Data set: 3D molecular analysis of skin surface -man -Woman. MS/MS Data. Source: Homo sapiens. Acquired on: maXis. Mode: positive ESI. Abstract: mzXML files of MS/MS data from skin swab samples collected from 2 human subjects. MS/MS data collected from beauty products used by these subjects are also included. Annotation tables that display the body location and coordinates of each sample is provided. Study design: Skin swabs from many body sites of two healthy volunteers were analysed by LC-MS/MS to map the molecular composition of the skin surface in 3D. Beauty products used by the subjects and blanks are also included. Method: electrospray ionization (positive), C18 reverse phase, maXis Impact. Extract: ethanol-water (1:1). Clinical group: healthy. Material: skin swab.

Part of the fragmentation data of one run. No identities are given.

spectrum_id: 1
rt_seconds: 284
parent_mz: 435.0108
masses: [433.376, 433.253, 433.161, 427.205, 421.510, 419.238, 418.053, 417.089, 415.230, 403.349, 400.285, 377.196, 375.941, 373.976, 334.221, 320.119, 319.183, 319.012, 309.137, 307.268, 301.218, 293.166, 269.234, 251.129, 181.093, 155.119, 135.009]
heights: [60, 100, 77, 58, 9, 60, 18, 46, 81, 72, 46, 47, 58, 56, 54, 33, 67, 58, 35, 65, 77, 79, 67, 75, 81, 60, 77]

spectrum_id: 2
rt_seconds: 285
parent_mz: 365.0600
masses: [363.252, 363.183, 317.082, 307.275, 307.122, 306.010, 304.810, 280.084, 262.211, 247.143, 237.080, 221.233, 220.110, 218.077, 191.148, 188.030, 164.109, 153.855, 127.988]
heights: [75, 28, 83, 72, 100, 60, 70, 66, 68, 96, 68, 98, 53, 75, 92, 66, 70, 9, 89]

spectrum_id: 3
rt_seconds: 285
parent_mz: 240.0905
masses: [220.813, 219.098, 193.112, 185.016, 183.015, 163.083, 149.128, 145.001, 139.887, 137.964, 135.120, 132.006, 130.043, 107.091]
heights: [95, 100, 62, 67, 85, 13, 57, 85, 8, 64, 59, 69, 79, 61]

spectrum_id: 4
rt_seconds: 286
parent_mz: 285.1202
masses: [282.835, 282.758, 265.265, 262.998, 242.968, 241.239, 240.232, 235.730, 226.177, 220.174, 216.016, 215.052, 215.025, 205.158, 201.190, 176.867, 154.141, 144.046, 125.060, 121.891, 75.928]
heights: [7, 37, 26, 53, 35, 46, 100, 23, 36, 35, 18, 45, 36, 16, 35, 49, 28, 40, 39, 35, 23]

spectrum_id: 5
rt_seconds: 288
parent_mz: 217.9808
masses: [210.191, 200.017, 195.938, 188.128, 185.053, 183.999, 177.979, 156.856, 153.098, 143.939, 103.127]
heights: [100, 83, 66, 63, 47, 91, 49, 63, 90, 10, 56]

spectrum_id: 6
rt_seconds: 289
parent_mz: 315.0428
masses: [313.213, 295.225, 277.257, 274.072, 271.892, 246.077, 239.045, 233.149, 232.175, 225.830, 201.162, 191.071, 163.086, 156.886, 143.112, 105.923]
heights: [100, 58, 44, 50, 58, 61, 45, 56, 64, 67, 56, 85, 9, 27, 50, 74]

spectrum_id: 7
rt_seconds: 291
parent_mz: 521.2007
masses: [519.317, 519.226, 503.300, 491.489, 461.437, 459.281, 459.004, 448.988, 420.216, 417.125, 382.261, 339.228, 338.184, 335.212, 290.131, 287.169, 280.174, 278.940, 259.117, 243.123, 241.003, 239.260, 239.149, 227.163, 215.145, 211.156, 177.116, 173.108]
heights: [71, 76, 76, 49, 100, 69, 55, 49, 60, 48, 49, 60, 63, 49, 61, 79, 81, 55, 56, 49, 67, 51, 59, 64, 76, 48, 48, 68]

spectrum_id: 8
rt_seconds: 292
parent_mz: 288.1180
masses: [286.300, 286.131, 273.209, 268.278, 242.946, 240.104, 231.069, 227.790, 196.975, 194.009, 170.949, 165.068, 156.082, 116.970, 112.929, 107.993, 106.088, 101.956, 81.083]
heights: [33, 67, 58, 74, 96, 35, 56, 81, 68, 60, 91, 9, 100, 74, 84, 61, 58, 81, 11]

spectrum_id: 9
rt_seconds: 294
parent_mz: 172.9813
masses: [166.165, 156.971, 142.089, 132.006, 130.011, 115.973, 90.912]
heights: [53, 59, 36, 100, 34, 57, 47]

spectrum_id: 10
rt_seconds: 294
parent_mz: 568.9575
masses: [567.385, 566.911, 540.302, 531.269, 530.324, 504.917, 460.275, 418.040, 374.719, 352.155, 338.326, 298.678, 287.922, 254.143, 245.141, 243.120, 242.999, 221.147, 220.100, 201.012, 199.134, 187.942, 177.108, 146.095, 133.088, 124.082, 108.098, 102.069]
heights: [73, 58, 52, 62, 68, 73, 53, 67, 82, 53, 74, 56, 68, 79, 64, 74, 77, 74, 86, 65, 73, 64, 76, 83, 85, 74, 70, 100]

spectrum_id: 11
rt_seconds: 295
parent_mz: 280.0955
masses: [278.249, 260.223, 250.252, 248.236, 239.042, 234.223, 218.962, 189.052, 131.072, 122.860, 122.109, 112.996, 99.046, 80.054]
heights: [100, 53, 82, 93, 75, 60, 40, 70, 78, 50, 80, 82, 57, 83]

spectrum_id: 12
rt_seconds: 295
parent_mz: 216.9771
masses: [216.976, 202.932, 187.117, 174.991, 165.166, 112.992, 105.054, 94.120]
heights: [86, 100, 43, 86, 84, 63, 63, 100]

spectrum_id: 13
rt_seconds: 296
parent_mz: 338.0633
masses: [333.850, 330.162, 321.213, 303.200, 279.192, 277.231, 277.174, 275.973, 257.106, 249.108, 246.893, 233.034, 222.861, 214.906, 189.087, 172.954, 162.151]
heights: [49, 18, 100, 54, 46, 48, 56, 11, 54, 56, 44, 35, 55, 32, 42, 72, 8]

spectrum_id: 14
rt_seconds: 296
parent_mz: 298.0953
masses: [284.730, 281.263, 280.265, 262.256, 257.247, 252.272, 239.266, 224.009, 193.093, 182.235]
heights: [14, 40, 100, 37, 50, 38, 17, 57, 57, 29]

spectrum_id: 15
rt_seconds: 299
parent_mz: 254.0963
masses: [237.220, 236.235, 224.243, 209.113, 193.992, 178.055, 160.007, 121.139, 111.939, 95.048]
heights: [60, 98, 60, 72, 100, 15, 91, 25, 9, 58]

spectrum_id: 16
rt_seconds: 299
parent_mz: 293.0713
masses: [291.285, 291.132, 273.229, 273.186, 271.807, 264.170, 255.258, 240.950, 230.991, 206.037, 200.003, 184.864, 179.095, 175.157, 165.094, 162.136, 161.138, 160.134, 154.065, 139.079, 100.076]
heights: [19, 19, 19, 21, 22, 31, 27, 20, 9, 17, 22, 18, 26, 26, 18, 20, 26, 100, 23, 16, 19]

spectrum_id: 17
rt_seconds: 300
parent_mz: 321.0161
masses: [319.311, 319.193, 319.129, 302.144, 284.975, 275.243, 231.012, 229.758, 223.051, 177.055, 175.012, 165.127]
heights: [41, 43, 100, 57, 44, 62, 63, 17, 37, 32, 28, 24]

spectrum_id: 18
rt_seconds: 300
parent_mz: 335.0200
masses: [333.203, 333.163, 303.960, 296.282, 289.149, 289.092, 261.216, 250.310, 246.974, 244.992, 235.080, 183.126, 175.178, 175.112, 171.184, 165.092, 155.804, 146.968]
heights: [100, 49, 12, 6, 46, 54, 48, 44, 14, 65, 40, 56, 7, 62, 56, 48, 19, 44]

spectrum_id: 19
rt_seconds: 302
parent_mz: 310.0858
masses: [293.227, 291.190, 288.037, 284.988, 282.963, 276.204, 275.193, 271.072, 255.137, 254.915, 228.105, 227.109, 212.013, 171.098, 161.104, 135.004, 133.106, 121.108, 109.019]
heights: [67, 69, 78, 71, 66, 97, 69, 50, 36, 100, 74, 26, 67, 67, 57, 97, 69, 69, 28]

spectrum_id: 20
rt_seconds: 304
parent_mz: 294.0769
masses: [275.200, 274.174, 273.219, 261.171, 224.113, 215.177, 193.095, 181.125, 175.112, 164.154, 161.137, 160.134, 131.002, 118.984, 115.958]
heights: [12, 9, 13, 14, 17, 13, 13, 14, 18, 12, 15, 100, 17, 19, 11]

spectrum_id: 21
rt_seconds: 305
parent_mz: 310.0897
masses: [308.166, 293.231, 291.201, 285.977, 275.203, 275.124, 264.206, 263.130, 247.202, 233.064, 224.039, 221.977, 217.883, 175.112, 173.137, 145.022, 127.997, 117.073]
heights: [78, 37, 73, 57, 62, 70, 75, 72, 63, 23, 77, 72, 50, 60, 53, 25, 100, 52]

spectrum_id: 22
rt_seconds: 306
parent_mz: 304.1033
masses: [302.189, 287.281, 286.277, 285.150, 268.270, 265.087, 260.997, 257.291, 256.114, 253.053, 246.021, 245.082, 242.993, 204.184, 201.125, 184.905, 151.002, 137.061, 111.115, 105.070]
heights: [50, 61, 100, 44, 67, 92, 45, 55, 72, 50, 75, 58, 58, 59, 64, 66, 22, 48, 50, 70]

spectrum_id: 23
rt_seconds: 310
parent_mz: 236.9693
masses: [235.144, 235.013, 219.089, 214.990, 177.005, 162.047, 132.065, 131.002]
heights: [67, 74, 87, 46, 78, 100, 76, 67]

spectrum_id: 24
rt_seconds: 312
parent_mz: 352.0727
masses: [329.902, 317.808, 311.184, 292.887, 291.179, 288.976, 280.991, 212.967, 205.067, 138.071]
heights: [39, 67, 78, 69, 83, 94, 65, 26, 74, 100]

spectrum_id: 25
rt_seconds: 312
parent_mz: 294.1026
masses: [278.225, 277.207, 259.815, 248.995, 232.184, 203.105, 199.072, 197.050, 182.063, 170.113, 166.907, 166.139, 162.141, 161.134, 160.134, 158.125, 151.110, 134.079, 127.862, 98.105]
heights: [17, 10, 22, 15, 10, 7, 22, 17, 8, 15, 4, 19, 21, 29, 100, 18, 12, 14, 22, 14]

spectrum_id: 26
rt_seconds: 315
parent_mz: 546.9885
masses: [545.340, 538.537, 528.745, 527.382, 527.023, 467.002, 465.086, 455.892, 450.663, 432.891, 428.200, 417.231, 385.188, 359.947, 359.921, 345.195, 333.207, 331.962, 323.224, 307.128, 277.101, 268.118, 231.045, 211.136, 202.003, 193.159, 185.116, 173.147]
heights: [100, 39, 48, 33, 48, 38, 36, 35, 41, 42, 34, 52, 36, 35, 49, 49, 34, 36, 37, 42, 35, 61, 45, 39, 32, 42, 42, 57]

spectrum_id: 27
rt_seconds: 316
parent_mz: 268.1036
masses: [260.043, 250.248, 238.247, 226.087, 221.165, 209.191, 209.148, 208.926, 204.833, 203.145, 180.068, 158.022, 129.062]
heights: [61, 72, 100, 61, 28, 67, 44, 52, 82, 25, 87, 62, 87]

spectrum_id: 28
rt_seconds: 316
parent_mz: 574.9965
masses: [567.318, 560.339, 557.334, 539.364, 539.319, 537.348, 529.019, 491.868, 483.247, 455.259, 415.233, 398.236, 397.233, 388.247, 387.239, 369.234, 302.030, 295.193, 293.207, 250.817, 245.138, 227.129, 206.872, 181.058, 128.894, 111.044, 95.085, 80.102]
heights: [19, 17, 29, 18, 58, 17, 20, 17, 18, 17, 33, 18, 21, 30, 100, 42, 17, 19, 16, 21, 22, 18, 17, 18, 23, 22, 19, 18]

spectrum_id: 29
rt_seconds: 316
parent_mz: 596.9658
masses: [595.345, 595.285, 594.988, 594.328, 593.368, 587.199, 586.586, 559.303, 554.063, 535.286, 534.370, 514.275, 506.116, 471.922, 443.212, 437.192, 409.185, 397.213, 315.213, 300.945, 250.946, 243.865, 233.198, 213.069, 204.139, 199.120, 192.893, 95.052]
heights: [61, 54, 51, 65, 63, 63, 46, 68, 49, 75, 72, 54, 53, 74, 84, 72, 68, 70, 61, 88, 74, 100, 72, 72, 65, 67, 75, 74]

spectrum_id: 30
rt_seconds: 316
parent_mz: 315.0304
masses: [313.214, 313.161, 306.146, 300.262, 297.242, 296.227, 295.221, 292.155, 283.126, 281.238, 272.920, 272.857, 272.273, 271.141, 265.764, 227.934, 221.040, 220.269, 220.115, 217.918, 185.048, 155.106, 147.120, 136.984, 125.044]
heights: [100, 67, 47, 45, 49, 56, 42, 49, 58, 18, 49, 8, 45, 55, 8, 47, 60, 18, 67, 99, 45, 60, 55, 41, 67]

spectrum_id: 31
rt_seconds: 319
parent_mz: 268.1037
masses: [241.132, 239.257, 227.168, 225.136, 219.024, 205.189, 151.036, 132.966, 131.917]
heights: [95, 76, 75, 53, 44, 66, 80, 83, 100]

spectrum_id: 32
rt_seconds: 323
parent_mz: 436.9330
masses: [435.328, 435.286, 435.253, 431.994, 423.196, 422.917, 418.309, 417.268, 402.203, 398.130, 398.083, 375.984, 355.266, 351.096, 336.339, 304.946, 301.685, 301.287, 280.918, 277.165, 271.128, 253.066, 239.156, 216.045, 193.037, 161.056, 132.065, 130.042]
heights: [74, 100, 94, 59, 76, 70, 58, 61, 59, 92, 56, 85, 67, 70, 56, 68, 64, 73, 55, 79, 64, 82, 76, 64, 56, 70, 68, 56]

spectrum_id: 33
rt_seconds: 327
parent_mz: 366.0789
masses: [364.253, 363.308, 349.167, 335.277, 329.270, 326.405, 325.173, 321.156, 320.322, 311.286, 304.067, 303.207, 302.141, 297.053, 293.282, 289.911, 289.163, 285.247, 271.115, 257.923, 250.124, 249.149, 219.068, 157.967, 152.857, 145.942, 112.150, 81.945]
heights: [39, 59, 50, 100, 58, 70, 48, 64, 23, 50, 66, 73, 72, 36, 27, 50, 8, 83, 67, 55, 73, 48, 83, 62, 8, 66, 70, 75]

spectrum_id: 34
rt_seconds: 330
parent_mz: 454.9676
masses: [453.338, 453.304, 453.242, 453.185, 452.271, 446.188, 437.325, 415.160, 413.271, 407.849, 398.698, 392.882, 387.030, 382.090, 369.234, 364.986, 363.156, 342.236, 332.945, 311.180, 309.155, 304.984, 283.160, 258.972, 187.934, 165.053, 144.094, 102.021]
heights: [100, 38, 47, 37, 40, 39, 35, 38, 37, 39, 39, 39, 54, 47, 41, 40, 44, 46, 50, 34, 45, 42, 38, 38, 39, 48, 50, 46]

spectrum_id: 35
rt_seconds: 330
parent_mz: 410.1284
masses: [408.497, 408.264, 394.362, 393.355, 393.268, 391.215, 376.312, 373.972, 363.160, 357.204, 353.172, 351.155, 343.117, 338.337, 337.061, 323.059, 320.959, 300.176, 293.132, 274.998, 266.258, 257.179, 246.121, 233.195, 206.986, 186.102, 177.106, 131.846]
heights: [68, 55, 53, 39, 69, 55, 58, 44, 76, 81, 53, 73, 71, 73, 52, 79, 56, 50, 50, 69, 68, 21, 100, 44, 81, 73, 32, 55]

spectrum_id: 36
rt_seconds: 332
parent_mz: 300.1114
masses: [283.281, 282.283, 264.271, 258.249, 257.252, 252.273, 248.964, 245.210, 229.029, 215.937, 213.162, 172.062]
heights: [33, 100, 19, 24, 17, 21, 15, 22, 18, 19, 23, 23]

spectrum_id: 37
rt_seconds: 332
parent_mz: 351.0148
masses: [349.234, 349.177, 349.096, 348.290, 332.201, 311.121, 234.126, 231.875, 219.177, 201.105, 186.959, 150.113, 127.039]
heights: [49, 100, 60, 45, 42, 39, 71, 29, 73, 55, 69, 68, 44]

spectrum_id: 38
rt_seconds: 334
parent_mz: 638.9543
masses: [637.322, 636.363, 619.384, 605.388, 597.895, 574.637, 544.929, 476.768, 456.202, 452.042, 402.274, 393.967, 368.963, 359.027, 350.205, 339.257, 338.116, 337.104, 332.949, 304.935, 291.207, 269.936, 263.085, 209.053, 175.009, 147.035, 135.007, 117.088]
heights: [16, 19, 15, 16, 23, 17, 17, 18, 24, 15, 15, 23, 19, 16, 18, 17, 29, 100, 22, 22, 21, 21, 18, 16, 16, 16, 20, 15]

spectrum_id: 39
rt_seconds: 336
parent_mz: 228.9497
masses: [227.150, 227.099, 209.966, 189.956, 187.190, 161.918, 158.969, 151.040, 145.939, 135.027, 133.080, 124.966, 122.996, 113.965, 108.020, 105.035, 84.978]
heights: [31, 51, 44, 47, 39, 40, 36, 78, 60, 46, 58, 44, 55, 45, 47, 100, 20]

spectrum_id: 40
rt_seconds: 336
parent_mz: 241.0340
masses: [239.134, 233.252, 233.091, 232.108, 204.227, 200.826, 197.106, 171.028, 161.987, 154.114]
heights: [69, 30, 58, 80, 50, 31, 61, 100, 56, 48]

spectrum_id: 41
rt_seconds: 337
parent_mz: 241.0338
masses: [239.152, 239.038, 209.108, 207.098, 205.195, 200.902, 185.061, 157.817, 148.021, 147.124, 131.946, 130.008]
heights: [42, 72, 55, 62, 65, 67, 100, 38, 62, 80, 80, 75]

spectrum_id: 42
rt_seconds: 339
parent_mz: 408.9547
masses: [407.228, 407.199, 387.003, 371.294, 367.203, 363.205, 361.191, 344.999, 339.903, 326.053, 323.163, 311.128, 277.111, 270.983, 269.894, 267.103, 255.169, 231.060, 226.147, 210.067, 117.962, 117.073]
heights: [100, 59, 65, 63, 50, 63, 43, 59, 59, 59, 76, 72, 91, 69, 69, 80, 26, 24, 65, 87, 41, 83]

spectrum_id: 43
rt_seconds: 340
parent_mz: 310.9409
masses: [309.197, 309.134, 309.040, 298.936, 296.292, 293.216, 286.051, 277.217, 271.928, 265.220, 263.062, 253.107, 252.237, 251.135, 251.060, 249.181, 247.137, 245.902, 230.139, 169.885, 142.943, 137.096, 137.045, 133.019, 129.075, 125.098, 105.066]
heights: [30, 50, 35, 33, 44, 59, 46, 38, 65, 52, 52, 39, 32, 50, 55, 37, 40, 40, 30, 57, 100, 51, 21, 40, 40, 66, 52]

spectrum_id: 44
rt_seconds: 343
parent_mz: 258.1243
masses: [239.238, 235.067, 219.982, 218.083, 215.984, 215.139, 213.810, 211.202, 174.898, 168.061, 166.796, 160.057, 159.137, 155.962, 134.997, 114.135, 103.073, 95.124]
heights: [64, 83, 57, 64, 67, 29, 93, 57, 47, 74, 52, 78, 71, 55, 50, 79, 83, 100]

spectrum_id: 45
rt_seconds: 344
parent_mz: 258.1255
masses: [256.299, 249.850, 240.277, 219.148, 215.171, 211.110, 186.222, 167.089, 165.194, 165.094, 156.179, 150.055, 147.117, 142.909, 142.025, 98.111]
heights: [100, 35, 32, 33, 23, 28, 24, 13, 38, 32, 43, 44, 35, 25, 14, 32]

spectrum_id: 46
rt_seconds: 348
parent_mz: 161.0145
masses: [146.086, 144.855, 129.114]
heights: [82, 12, 100]

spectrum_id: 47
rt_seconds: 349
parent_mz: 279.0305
masses: [277.214, 277.188, 263.136, 243.021, 242.980, 242.137, 239.017, 221.129, 206.952, 201.051, 189.117, 166.062, 117.153]
heights: [98, 91, 69, 100, 91, 78, 52, 69, 81, 63, 100, 74, 22]

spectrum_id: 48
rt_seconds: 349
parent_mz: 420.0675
masses: [418.219, 418.187, 417.280, 401.269, 397.241, 393.706, 383.323, 383.265, 376.879, 365.264, 353.987, 333.174, 331.085, 325.984, 304.932, 298.880, 289.144, 252.082, 248.891, 213.057, 185.815, 156.077, 110.073, 97.069, 95.091]
heights: [31, 43, 72, 52, 46, 43, 67, 63, 65, 100, 59, 87, 72, 54, 82, 85, 87, 26, 69, 83, 80, 43, 69, 22, 74]

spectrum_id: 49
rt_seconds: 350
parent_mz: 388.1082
masses: [384.907, 365.203, 351.293, 346.220, 323.231, 277.224, 270.246, 269.286, 269.249, 217.102, 207.141, 205.121, 198.055, 158.037, 142.080, 135.009]
heights: [10, 94, 80, 100, 65, 69, 65, 96, 57, 67, 53, 67, 84, 86, 77, 98]

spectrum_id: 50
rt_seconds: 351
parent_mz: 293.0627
masses: [291.197, 291.159, 291.071, 283.183, 274.212, 273.219, 273.176, 272.959, 258.153, 251.113, 239.180, 236.173, 207.118, 201.868, 172.115, 161.139, 160.135, 158.115, 155.972, 133.076, 120.070, 112.080]
heights: [11, 12, 14, 18, 7, 19, 13, 17, 14, 14, 11, 7, 18, 8, 9, 32, 100, 13, 15, 9, 11, 11]

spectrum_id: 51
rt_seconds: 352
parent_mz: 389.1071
masses: [387.222, 385.779, 371.214, 351.129, 349.223, 329.248, 328.094, 310.279, 296.296, 270.244, 269.251, 225.050, 217.085, 181.125, 177.970, 171.145, 164.931, 162.951, 148.155]
heights: [16, 9, 10, 29, 20, 29, 8, 24, 20, 30, 100, 27, 20, 13, 26, 24, 23, 3, 3]
